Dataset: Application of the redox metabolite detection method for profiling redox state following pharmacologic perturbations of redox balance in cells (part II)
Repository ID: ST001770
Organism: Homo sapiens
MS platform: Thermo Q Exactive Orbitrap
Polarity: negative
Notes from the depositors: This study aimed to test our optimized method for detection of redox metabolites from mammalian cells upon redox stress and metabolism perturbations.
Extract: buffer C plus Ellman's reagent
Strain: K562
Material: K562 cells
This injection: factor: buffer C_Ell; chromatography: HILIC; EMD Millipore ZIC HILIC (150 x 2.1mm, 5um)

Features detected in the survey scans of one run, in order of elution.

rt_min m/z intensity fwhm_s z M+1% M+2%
8.65 199.805 2.9e5 24 - - -
8.65 327.058 1.6e5 16 - - -
8.65 574.095 1.2e5 11 1 27 -
8.65 378.086 1.2e5 36 - - -
8.65 162.041 1.2e5 24 - - -
8.65 417.188 1.1e5 5 - - -
8.65 256.237 1.1e5 13 - - -
8.65 343.089 1.0e5 5 - - -
8.65 256.050 7.4e4 9 - - -
8.65 267.072 5.9e4 4 - - -
8.65 306.100 5.9e4 7 - - -
8.67 350.031 2.5e5 7 - - -
8.67 322.083 8.2e4 9 - - -
8.69 439.149 4.7e5 13 1 19 -
8.69 298.115 4.6e5 14 - - -
8.69 228.064 4.4e5 15 - - -
8.69 74.025 3.5e5 17 - - -
8.69 305.052 2.6e5 14 - - -
8.69 397.080 2.2e5 13 1 26 -
8.69 194.049 2.1e5 11 - - -
8.69 129.056 1.9e5 19 - - -
8.69 235.122 1.6e5 27 - - -
8.69 352.029 1.6e5 9 - - -
8.69 565.203 1.3e5 9 - - -
8.69 310.078 1.3e5 9 - - -
8.69 481.101 1.3e5 9 - - -
8.69 72.009 1.1e5 9 - - -
8.69 607.135 1.0e5 6 - - -
8.69 447.139 9.7e4 15 - - -
8.69 374.123 8.1e4 15 - - -
8.69 228.965 7.9e4 6 - - -
8.69 483.098 7.5e4 6 - - -
8.69 413.040 7.4e4 9 - - -
8.69 364.119 7.2e4 11 - - -
8.69 354.074 7.1e4 13 - - -
8.69 245.114 6.6e4 6 - - -
8.69 368.056 6.5e4 4 - - -
8.69 366.058 6.4e4 11 - - -
8.69 280.104 6.3e4 6 - - -
8.69 466.134 6.1e4 13 - - -
8.69 402.118 6.0e4 4 - - -
8.69 284.268 5.7e4 9 - - -
8.72 680.249 3.9e5 10 1 29 41
8.72 130.087 3.0e5 41 - - -
8.72 549.175 2.9e5 11 1 16 35
8.72 448.124 2.5e5 11 1 7 -
8.72 166.039 1.9e5 11 - - -
8.72 375.155 1.3e5 7 - - -
8.72 665.123 1.3e5 17 - - -
8.72 137.036 9.9e4 11 - - -
8.72 556.210 8.7e4 12 1 12 -
8.72 321.105 7.5e4 11 - - -
8.72 371.067 7.0e4 6 - - -
8.72 446.108 6.3e4 13 - - -
8.72 356.056 6.3e4 4 - - -
8.72 261.150 6.1e4 6 - - -
8.74 423.143 8.0e4 10 - - -
8.76 226.049 7.5e5 9 1 7 -
8.76 152.996 2.7e5 13 - - -
8.76 588.176 2.3e5 15 1 20 -
8.76 346.128 2.1e5 15 1 25 -
8.76 302.101 2.1e5 11 - - -
8.76 241.072 1.6e5 11 - - -
8.76 125.001 1.6e5 13 - - -
8.76 386.123 1.6e5 11 - - -
8.76 418.149 1.3e5 13 1 8 -
8.76 300.086 1.2e5 6 - - -
8.76 144.030 9.9e4 13 - - -
8.76 445.125 8.7e4 13 - - -
8.76 249.150 6.4e4 6 - - -
8.76 545.223 6.3e4 9 - - -
8.76 269.249 6.1e4 6 - - -
8.78 316.117 6.4e5 12 1 12 6
8.78 411.166 3.8e5 9 - - -
8.78 554.213 3.2e5 12 1 18 -
8.78 428.110 3.1e5 9 1 15 49
8.78 376.139 7.0e4 9 - - -
8.79 141.980 9.9e5 9 - - -
8.79 436.160 8.2e5 13 1 15 4
8.79 664.120 7.2e5 12 - - -
8.79 163.074 4.4e5 17 - - -
8.79 283.114 4.0e5 11 1 14 -
8.79 334.126 3.6e5 17 - - -
8.79 328.079 3.0e5 12 1 14 -
8.79 211.002 3.0e5 15 - - -
8.79 188.021 2.9e5 19 - - -
8.79 644.271 2.6e5 8 1 39 -
8.79 304.079 2.4e5 12 1 23 -
8.79 181.027 2.3e5 13 - - -
8.79 249.109 2.1e5 12 - - -
8.79 331.556 2.1e5 6 - - -
8.79 140.983 2.1e5 9 - - -
8.79 220.179 1.8e5 36 - - -
8.79 295.885 1.6e5 9 - - -
8.79 346.090 1.6e5 14 - - -
8.79 131.059 1.4e5 9 - - -
8.79 649.307 1.4e5 7 - - -
8.79 192.989 1.3e5 11 - - -
8.79 335.017 1.3e5 19 - - -
8.79 230.020 1.3e5 9 - - -
8.79 224.057 1.1e5 7 - - -
8.79 257.982 1.1e5 17 - - -
8.79 241.218 9.6e4 9 - - -
8.79 227.993 8.9e4 6 - - -
8.79 283.103 8.7e4 12 - - -
8.79 324.058 8.5e4 6 - - -
8.79 306.056 6.5e4 6 - - -
8.79 384.105 6.4e4 11 - - -
8.79 468.105 5.5e4 6 - - -
8.81 358.128 8.4e4 11 - - -
8.83 112.052 7.2e5 24 - - -
8.83 89.044 3.8e5 15 - - -
8.83 387.155 2.7e5 11 - - -
8.83 152.044 2.0e5 13 - - -
8.83 197.055 1.7e5 11 - - -
8.83 233.155 1.6e5 15 - - -
8.83 212.066 1.5e5 17 - - -
8.83 110.025 1.4e5 11 - - -
8.83 224.066 1.3e5 13 - - -
8.83 155.059 1.1e5 15 - - -
8.83 88.988 1.1e5 15 - - -
8.83 387.079 9.3e4 13 - - -
8.83 229.083 8.0e4 24 - - -
8.83 261.132 7.6e4 5 - - -
8.83 369.085 7.4e4 9 - - -
8.83 397.116 7.0e4 13 - - -
8.83 282.252 7.0e4 9 - - -
8.83 287.041 6.9e4 11 - - -
8.83 540.218 6.8e4 11 - - -
8.83 345.105 6.5e4 9 - - -
8.83 253.217 6.4e4 6 - - -
8.83 385.117 5.9e4 15 - - -
8.83 518.235 5.6e4 6 - - -
8.83 412.170 5.5e4 11 - - -
8.85 357.068 5.1e5 11 1 13 -
8.85 382.105 1.1e5 13 - - -
8.87 397.089 8.0e5 12 1 15 11
8.87 352.094 6.8e5 12 - - -
8.87 103.999 1.8e5 41 - - -
8.87 84.009 1.6e5 30 - - -
8.87 90.971 1.5e5 28 - - -
8.87 339.075 1.3e5 9 - - -
8.87 304.068 1.3e5 10 - - -
8.87 177.041 1.2e5 9 - - -
8.87 239.060 9.3e4 21 - - -
8.87 387.061 7.5e4 9 - - -
8.87 513.096 7.2e4 9 - - -
8.87 247.041 6.9e4 11 - - -
8.87 245.013 6.7e4 11 - - -
8.87 339.058 6.2e4 9 - - -
8.87 275.014 6.2e4 9 - - -
8.87 91.029 5.6e4 9 - - -
8.87 341.073 5.4e4 15 - - -
8.88 293.036 1.4e5 9 - - -
8.90 171.139 2.9e5 36 - - -
8.90 365.053 2.3e5 17 - - -
8.90 212.003 2.1e5 15 - - -
8.90 307.115 2.1e5 12 - - -
8.90 211.083 1.8e5 11 - - -
8.90 215.043 1.6e5 9 - - -
8.90 254.016 1.5e5 26 - - -
8.90 264.161 1.3e5 17 - - -
8.90 227.008 1.2e5 13 - - -
8.90 247.059 1.2e5 11 - - -
8.90 375.079 1.1e5 9 - - -
8.90 92.048 9.7e4 13 - - -
8.90 258.062 8.9e4 11 - - -
8.90 357.047 8.8e4 19 - - -
8.90 395.084 8.4e4 9 - - -
8.90 448.020 8.4e4 14 - - -
8.90 127.999 7.5e4 11 - - -
8.92 255.992 4.8e5 15 1 10 1
8.94 302.959 4.9e5 7 - - -
8.94 125.025 2.9e5 30 - - -
8.94 95.934 2.7e5 15 - - -
8.94 335.063 2.0e5 11 - - -
8.94 135.971 1.8e5 34 - - -
8.94 138.015 1.4e5 13 - - -
8.94 125.018 1.4e5 13 - - -
8.94 430.009 1.4e5 11 - - -
8.94 332.012 1.2e5 17 - - -
8.94 131.024 1.1e5 11 - - -
8.94 304.955 1.1e5 9 - - -
8.94 169.098 1.0e5 13 - - -
8.94 74.991 9.6e4 28 - - -
8.94 185.112 9.5e4 32 - - -
8.94 291.073 9.5e4 21 - - -
8.94 287.011 9.3e4 12 - - -
8.94 163.062 9.0e4 19 - - -
8.94 95.980 8.9e4 15 - - -
8.94 146.046 8.8e4 17 - - -
8.94 282.972 8.7e4 9 - - -
8.94 364.057 7.5e4 6 - - -
8.94 377.044 7.5e4 6 - - -
8.94 317.025 7.2e4 9 - - -
8.94 426.938 7.0e4 15 - - -
8.94 282.066 6.8e4 11 - - -
8.94 314.001 5.7e4 11 - - -
8.94 277.058 5.7e4 6 - - -
8.97 140.984 7.0e5 15 - - -
8.97 275.054 4.7e5 10 - - -
8.97 394.081 3.3e5 20 - - -
8.97 383.986 3.0e5 13 1 18 -
8.97 280.977 3.0e5 12 - - -
8.97 139.990 2.9e5 13 - - -
8.97 217.038 2.4e5 26 - - -
8.97 270.011 2.3e5 11 - - -
8.97 227.202 2.2e5 20 - - -
8.97 547.169 2.1e5 12 - - -
8.97 494.047 2.1e5 9 1 33 -
8.97 347.026 1.6e5 15 1 9 -
8.97 170.997 1.4e5 24 - - -
8.97 425.147 1.3e5 7 - - -
8.97 149.034 1.0e5 15 - - -
8.97 247.004 8.7e4 12 - - -
8.97 321.095 7.7e4 8 - - -
8.97 544.086 7.6e4 6 - - -
8.97 329.996 7.3e4 11 - - -
8.97 546.173 7.2e4 6 - - -
8.97 291.993 7.2e4 6 - - -
8.97 139.941 7.0e4 11 - - -
8.97 233.044 6.9e4 6 - - -
8.97 237.062 6.7e4 11 - - -
8.97 227.994 6.6e4 6 - - -
8.97 228.081 6.3e4 9 - - -
8.97 329.013 5.9e4 13 - - -
8.97 249.026 5.9e4 9 - - -
8.97 261.150 5.7e4 6 - - -
8.99 277.033 1.4e5 14 - - -
9.01 140.988 9.8e5 17 - - -
9.01 359.120 8.2e5 11 1 14 6
9.01 131.035 7.4e5 30 - - -
9.01 83.014 7.0e5 52 - - -
9.01 127.051 6.3e5 6 - - -
9.01 309.916 6.1e5 10 1 9 12
9.01 95.014 6.1e5 24 - - -
9.01 115.076 3.4e5 32 - - -
9.01 353.073 3.3e5 12 1 16 -
9.01 90.028 2.8e5 24 - - -
9.01 229.977 2.6e5 14 - - -
9.01 265.057 2.5e5 14 - - -
9.01 421.227 2.5e5 16 1 24 -
9.01 380.072 2.3e5 13 - - -
9.01 141.017 2.1e5 11 - - -
9.01 181.029 2.0e5 9 - - -
9.01 427.127 1.9e5 7 - - -
9.01 153.017 1.6e5 11 - - -
9.01 277.051 1.2e5 11 - - -
9.01 436.057 1.1e5 13 - - -
9.01 559.134 1.1e5 10 - - -
9.01 250.047 1.0e5 6 - - -
9.01 360.071 1.0e5 9 - - -
9.01 302.038 9.8e4 11 - - -
9.01 223.029 9.4e4 11 - - -
9.01 86.033 9.2e4 17 - - -
9.01 269.088 9.0e4 10 - - -
9.01 610.160 8.9e4 21 - - -
9.01 407.168 8.7e4 9 - - -
9.01 431.105 8.7e4 12 - - -
9.01 562.038 7.2e4 11 - - -
9.01 226.002 7.1e4 5 - - -
9.01 159.030 6.8e4 9 - - -
9.01 370.100 6.3e4 9 - - -
9.01 399.043 6.2e4 9 - - -
9.01 229.959 5.8e4 9 - - -
9.03 435.079 2.1e5 14 - - -
9.03 245.030 1.7e5 12 - - -
9.03 522.105 9.6e4 11 - - -
9.03 246.020 5.7e4 11 - - -
9.04 397.079 4.6e5 9 1 17 -
9.04 149.046 4.0e5 30 - - -
9.04 401.058 3.7e5 14 - - -
9.04 227.104 2.9e5 10 - - -
9.04 342.060 2.1e5 7 - - -
9.04 336.095 1.9e5 6 - - -
9.04 803.099 1.8e5 9 - - -
9.04 129.092 1.8e5 41 - - -
9.04 115.040 1.8e5 32 - - -
9.04 339.201 1.5e5 14 - - -
9.04 331.099 1.4e5 9 - - -
9.04 685.137 1.4e5 11 1 18 46
9.04 793.177 1.4e5 11 - - -
9.04 210.034 1.3e5 13 - - -
9.04 181.992 1.3e5 21 - - -
9.04 145.051 1.3e5 19 - - -
9.04 254.078 1.2e5 7 - - -
9.04 396.084 1.2e5 16 - - -
9.04 93.035 1.1e5 28 - - -
9.04 227.065 1.1e5 10 - - -
9.04 293.052 9.9e4 15 - - -
9.04 256.236 9.8e4 12 - - -
9.04 97.030 9.8e4 13 - - -
9.04 297.153 9.5e4 13 - - -
9.04 350.023 9.2e4 6 - - -
9.04 395.100 9.0e4 9 - - -
9.04 607.939 8.8e4 9 - - -
9.04 277.944 8.2e4 6 - - -
9.04 99.045 8.2e4 11 - - -
9.04 379.016 8.2e4 6 - - -
9.04 303.466 7.7e4 6 - - -
9.04 684.089 7.7e4 13 - - -
9.04 429.152 7.5e4 6 - - -
9.04 102.056 7.4e4 11 - - -
9.04 331.040 7.3e4 4 - - -
9.04 322.114 7.2e4 6 - - -
9.04 190.008 6.8e4 11 - - -
9.04 300.120 6.8e4 15 - - -
9.04 265.148 6.6e4 11 - - -
9.04 243.030 6.3e4 6 - - -
9.04 359.088 6.0e4 6 - - -
9.04 563.950 5.9e4 9 - - -
9.04 379.088 5.8e4 15 - - -
9.04 398.059 5.7e4 13 - - -
9.06 381.032 2.4e5 12 - - -
9.06 308.036 1.2e5 8 - - -
9.06 521.106 1.0e5 9 - - -
9.06 365.136 6.1e4 9 - - -
9.08 115.003 8.6e5 9 - - -
9.08 288.076 6.5e5 8 1 15 -
9.08 842.172 3.6e5 9 - - -
9.08 80.965 2.8e5 34 - - -
9.08 72.993 2.6e5 43 - - -
9.08 395.969 2.5e5 16 - - -
9.08 385.147 2.2e5 8 - - -
9.08 116.072 2.2e5 32 - - -
9.08 169.015 1.7e5 17 - - -
9.08 203.020 1.7e5 9 - - -
9.08 523.099 1.7e5 6 - - -
9.08 663.152 1.6e5 12 1 47 9
9.08 231.099 1.5e5 14 - - -
9.08 239.077 1.4e5 13 - - -
9.08 283.265 1.3e5 39 - - -
9.08 380.048 1.3e5 14 - - -
9.08 241.012 1.3e5 5 - - -
9.08 662.606 1.2e5 6 - - -
9.08 493.125 1.1e5 6 - - -
9.08 297.883 1.1e5 10 - - -
9.08 353.993 1.1e5 11 - - -
9.08 499.111 7.2e4 6 - - -
9.08 459.170 7.1e4 4 - - -
9.08 391.033 6.7e4 6 - - -
9.08 273.086 6.5e4 11 - - -
9.08 538.083 5.5e4 6 - - -
9.10 313.113 9.6e5 8 - - -
9.10 383.101 7.6e5 6 1 16 -
9.10 402.166 2.2e5 9 1 27 -
9.10 382.105 2.1e5 7 - - -
9.10 336.105 1.8e5 8 - - -
9.10 287.017 1.6e5 12 - - -
9.10 314.113 1.1e5 9 - - -
9.10 698.083 1.0e5 10 1 23 -
9.10 282.029 7.5e4 6 - - -
9.10 230.067 6.5e4 9 - - -
9.12 145.067 7.1e5 9 - - -
9.12 363.075 4.4e5 5 - - -
9.12 808.176 3.8e5 9 - - -
9.12 275.089 3.5e5 6 - - -
9.12 102.020 2.5e5 43 - - -
9.12 73.570 2.5e5 11 - - -
9.12 334.071 2.4e5 12 - - -
9.12 276.064 2.1e5 8 - - -
9.12 239.065 2.0e5 10 - - -
9.12 257.078 2.0e5 5 - - -
9.12 73.568 1.9e5 9 - - -
9.12 387.079 1.7e5 6 - - -
9.12 341.073 1.6e5 5 - - -
9.12 313.062 1.6e5 10 - - -
9.12 98.025 1.4e5 9 - - -
9.12 291.131 1.3e5 5 - - -
9.12 475.148 1.3e5 6 - - -
9.12 316.017 1.1e5 6 - - -
9.12 381.111 1.1e5 9 - - -
9.12 331.046 9.8e4 11 - - -
9.12 390.049 9.3e4 6 - - -
9.12 304.070 9.3e4 9 - - -
9.12 239.140 8.7e4 13 - - -
9.12 362.078 7.9e4 6 - - -
9.12 329.079 7.8e4 6 - - -
9.12 335.096 6.8e4 28 - - -
9.12 265.021 6.6e4 6 - - -
9.12 366.068 6.3e4 4 - - -
9.14 292.059 3.1e5 8 - - -
9.15 109.041 6.7e5 11 - - -
9.15 375.038 4.1e5 6 - - -
9.15 218.067 3.5e5 9 - - -
9.15 87.045 3.3e5 19 - - -
9.15 382.064 3.2e5 9 1 26 -
9.15 316.035 3.0e5 9 - - -
9.15 339.058 2.3e5 10 - - -
9.15 395.065 2.2e5 9 - - -
9.15 253.002 1.7e5 6 - - -
9.15 305.052 1.3e5 6 - - -
9.15 398.100 1.2e5 6 - - -
9.15 349.042 1.2e5 6 - - -
9.15 356.151 1.1e5 11 - - -
9.15 349.059 1.1e5 6 - - -
9.15 558.066 1.1e5 11 - - -
9.15 273.000 7.7e4 21 - - -
9.17 399.096 4.8e5 9 1 18 -
9.17 343.076 3.9e5 8 1 20 -
